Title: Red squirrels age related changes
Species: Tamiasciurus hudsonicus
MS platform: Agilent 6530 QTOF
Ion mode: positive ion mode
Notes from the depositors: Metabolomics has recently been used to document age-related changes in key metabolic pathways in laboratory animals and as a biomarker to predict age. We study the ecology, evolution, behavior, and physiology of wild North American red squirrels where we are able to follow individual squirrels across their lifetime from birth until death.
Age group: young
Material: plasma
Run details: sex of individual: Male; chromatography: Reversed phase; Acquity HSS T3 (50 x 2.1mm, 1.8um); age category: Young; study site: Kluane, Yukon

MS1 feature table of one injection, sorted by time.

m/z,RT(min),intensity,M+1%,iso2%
848.619,25.94,6.5e3,58,-
575.503,25.94,8.9e3,43,15
818.618,25.94,5.2e3,-,-
610.539,25.95,6.7e3,39,-
850.630,25.95,4.2e3,-,-
835.610,25.97,3.0e3,-,-
834.101,25.98,3.3e3,154,-
426.793,25.99,1.8e4,50,-
833.614,25.99,4.6e3,-,-
904.597,25.99,3.3e3,59,-
619.294,25.99,1.1e4,43,14
894.573,26.00,7.0e3,-,-
896.571,26.00,3.8e3,-,-
955.557,26.00,3.7e3,72,41
746.596,26.00,3.4e3,58,-
776.611,26.01,5.7e3,55,-
860.615,26.02,1.5e4,55,-
185.988,26.06,3.0e3,-,-
821.638,26.07,1.1e4,-,-
822.639,26.09,1.4e4,54,-
803.635,26.09,4.6e3,-,-
844.621,26.10,7.9e3,63,30
647.326,26.10,7.5e3,45,16
895.576,26.10,4.2e3,-,-
778.575,26.10,3.4e3,-,-
803.618,26.13,4.6e3,-,-
806.640,26.14,8.7e3,57,-
648.590,26.14,5.9e3,52,-
626.607,26.14,3.6e3,-,-
780.586,26.15,1.3e4,53,-
603.510,26.15,9.0e3,-,-
879.735,26.15,4.8e3,-,-
886.621,26.15,4.7e3,64,-
921.742,26.16,4.2e3,-,-
798.637,26.17,1.3e4,-,-
865.652,26.17,4.7e3,43,-
864.648,26.18,7.8e3,54,26
594.584,26.19,1.5e4,41,13
576.573,26.19,8.7e3,49,13
784.589,26.19,4.6e3,-,-
